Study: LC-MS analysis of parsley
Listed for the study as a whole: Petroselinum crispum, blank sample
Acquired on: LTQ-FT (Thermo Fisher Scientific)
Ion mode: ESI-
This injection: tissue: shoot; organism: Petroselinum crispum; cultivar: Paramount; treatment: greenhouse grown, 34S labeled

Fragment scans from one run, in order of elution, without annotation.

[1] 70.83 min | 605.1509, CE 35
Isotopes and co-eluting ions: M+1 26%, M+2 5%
strong (>30%): 269.0910 563.2094 473.2761
medium (5-30%): 545.1269
weak (<5%): 443.2158

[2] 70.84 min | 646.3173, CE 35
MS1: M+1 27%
strong (>30%): 272.1801
medium (5-30%): 254.1318 373.3578 582.1243 210.0742

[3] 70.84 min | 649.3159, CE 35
strong (>30%): 605.2048 272.0914
medium (5-30%): 254.1405 273.2104 376.3203

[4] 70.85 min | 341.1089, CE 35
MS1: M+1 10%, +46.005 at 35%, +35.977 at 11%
strong (>30%): 178.9180 323.3802
medium (5-30%): 297.1382 160.9541 325.3156 118.9672 112.9521 322.6985 184.1078 131.0399 101.0332 279.3229
weak (<5%): 196.9771

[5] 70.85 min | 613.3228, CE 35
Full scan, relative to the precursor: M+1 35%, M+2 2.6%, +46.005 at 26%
strong (>30%): 595.3672
medium (5-30%): 359.2318 569.4128
weak (<5%): 447.4349 211.2437

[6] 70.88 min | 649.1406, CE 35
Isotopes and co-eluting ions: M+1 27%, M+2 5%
strong (>30%): 606.3297 272.1680 273.1860
medium (5-30%): 254.1782 375.4081 603.8821 376.3800 308.0026 255.2522 602.6573 630.8691 605.1639 210.1930
weak (<5%): 569.0513

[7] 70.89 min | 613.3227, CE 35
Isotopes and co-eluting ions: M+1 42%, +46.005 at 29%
strong (>30%): 595.3801
medium (5-30%): 447.2621 567.2780 593.1830
weak (<5%): 569.1572

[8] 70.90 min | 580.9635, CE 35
strong (>30%): 537.3240 563.3314 509.4219 319.0405 281.1719 331.2028
medium (5-30%): 493.1470 312.9760 381.0905 562.2368 553.2267 520.4389 506.6599 253.2474 420.4042 295.1714 485.2458 543.9898

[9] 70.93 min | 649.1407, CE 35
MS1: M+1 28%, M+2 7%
strong (>30%): 606.2722
medium (5-30%): 272.2779 604.5003 587.7015 254.1182

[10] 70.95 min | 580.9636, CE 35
strong (>30%): 537.1619 509.2171 281.0640 562.7598 331.1145 431.2175 563.4557 381.1353
medium (5-30%): 536.1712 533.3284 253.3150 516.4240 319.2036 518.8238 218.9686 538.8948 553.3792 455.4077

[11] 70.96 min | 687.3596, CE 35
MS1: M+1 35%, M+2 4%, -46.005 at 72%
strong (>30%): 279.2910 280.3509 643.3902 423.1280
medium (5-30%): 641.0095 256.2942 447.3701 669.1176 545.2619 568.2626 281.2900 670.6666 559.4467 678.2386 623.1685 379.3163 660.8734 637.5079

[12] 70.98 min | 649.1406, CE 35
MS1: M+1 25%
strong (>30%): 606.3514 605.7288
medium (5-30%): 604.2194 272.0507 308.2435 631.2297 376.4415 273.1087 415.0070 627.5411 255.2547 614.3524
weak (<5%): 596.5389

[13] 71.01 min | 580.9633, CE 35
strong (>30%): 331.0945 537.3499 535.2944 280.9998 509.0497 169.1384 563.3499
medium (5-30%): 268.9985 520.4211 536.1866 431.2689 414.1959 253.2569 313.2406 558.1838 447.0568 381.2102 464.0714

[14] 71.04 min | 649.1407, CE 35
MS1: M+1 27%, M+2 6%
strong (>30%): 605.2142
medium (5-30%): 272.0002

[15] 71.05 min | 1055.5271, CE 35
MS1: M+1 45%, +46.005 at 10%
strong (>30%): 1037.4269 926.4026
medium (5-30%): 876.3586 908.4833 1003.6971 782.1400
weak (<5%): 953.1595

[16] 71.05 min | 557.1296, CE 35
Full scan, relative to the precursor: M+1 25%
strong (>30%): 513.1189
medium (5-30%): 471.3063
weak (<5%): 511.9299

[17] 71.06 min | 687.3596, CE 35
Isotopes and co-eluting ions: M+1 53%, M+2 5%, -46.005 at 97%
strong (>30%): 280.3473 279.2953 255.3008 668.8834 256.2291 669.5540 640.9796
medium (5-30%): 629.3433 638.3934 665.4662 449.4072 641.5895 444.1007 630.0173 509.4203 355.3154 457.1307 655.5844

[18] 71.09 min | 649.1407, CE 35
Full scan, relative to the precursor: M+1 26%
strong (>30%): 605.2523
weak (<5%): 626.4908

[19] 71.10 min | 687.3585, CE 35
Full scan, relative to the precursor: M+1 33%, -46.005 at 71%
strong (>30%): 279.2406 642.9477
medium (5-30%): 655.4688 281.3090 473.3320 544.3091 613.2303 583.3566 413.3759 668.5193 669.7018 335.2260 560.2249 641.3709 315.1551 423.3474 594.3664 393.1224

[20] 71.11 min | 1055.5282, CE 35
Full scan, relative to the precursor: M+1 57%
strong (>30%): 1037.3713 926.2490
medium (5-30%): 869.5881 926.9091 1009.0264
weak (<5%): 952.6545 775.6667

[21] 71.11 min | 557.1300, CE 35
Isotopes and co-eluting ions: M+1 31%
strong (>30%): 513.2059
medium (5-30%): 471.2408

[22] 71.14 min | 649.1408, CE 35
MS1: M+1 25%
strong (>30%): 605.1414
medium (5-30%): 272.1609

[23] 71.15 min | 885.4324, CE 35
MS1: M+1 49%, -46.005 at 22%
strong (>30%): 867.5930 751.0952 839.3775 488.0668 771.1496 370.4573 841.4539 798.3475 541.3777 605.1984 776.8560
medium (5-30%): 591.0216 622.3577 745.0383 614.2924 847.0596 712.3006

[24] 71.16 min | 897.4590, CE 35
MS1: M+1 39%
strong (>30%): 810.3724
medium (5-30%): 298.1835 534.3535 766.3839 853.5402 875.2454 516.2151 751.3055 836.4568 647.5385 735.5853 879.7392 560.1758
weak (<5%): 372.2891 665.3126 753.0457

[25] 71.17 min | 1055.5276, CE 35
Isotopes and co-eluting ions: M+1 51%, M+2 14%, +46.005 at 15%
strong (>30%): 926.5248 1037.4905
medium (5-30%): 839.3621 1011.2203 963.0442 812.3097 1023.7456 890.6061
weak (<5%): 880.0569 439.2786 988.9011 638.3757

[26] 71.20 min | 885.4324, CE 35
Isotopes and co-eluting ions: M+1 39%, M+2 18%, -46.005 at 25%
strong (>30%): 867.0040 805.8482 867.8840 767.0489 551.4068 825.4741 265.2133 823.3150 647.1038
medium (5-30%): 727.5427 841.4303 865.5688 848.7698 855.5807 751.2012 851.6650 575.4550 782.1511

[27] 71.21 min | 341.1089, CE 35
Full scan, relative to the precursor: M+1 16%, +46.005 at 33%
strong (>30%): 178.9700 323.1736
medium (5-30%): 325.3154 160.9753 112.9583 142.9861 119.0765 295.0267 130.8650 255.0050 297.1141 324.2621 199.0094 279.3387
weak (<5%): 235.2156 313.2763 101.1315 326.2447

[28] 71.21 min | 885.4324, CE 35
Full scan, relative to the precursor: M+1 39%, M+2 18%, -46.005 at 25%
strong (>30%): 820.4280 810.9120 854.7179 798.1470 843.1708 826.3999 827.1199 850.1120 704.9422 518.8353 782.4522 781.7484 788.4819 823.5511 863.6367
medium (5-30%): 841.9994 778.1146

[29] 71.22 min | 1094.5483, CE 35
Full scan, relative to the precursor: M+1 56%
strong (>30%): 1076.3318 1007.5607 989.5376
medium (5-30%): 1050.4548 963.3187 707.3411 1033.6415 327.2501 947.2106 838.4099
weak (<5%): 751.5555

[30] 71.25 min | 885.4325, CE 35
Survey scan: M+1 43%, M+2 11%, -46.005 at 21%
strong (>30%): 870.8127 841.4030 853.4297
medium (5-30%): 827.6940 843.1560 867.7757 607.4009 798.5432 588.1768 769.9001 838.5402 706.4893 808.8498 268.9724 343.0396 611.6187 741.1993 780.3724
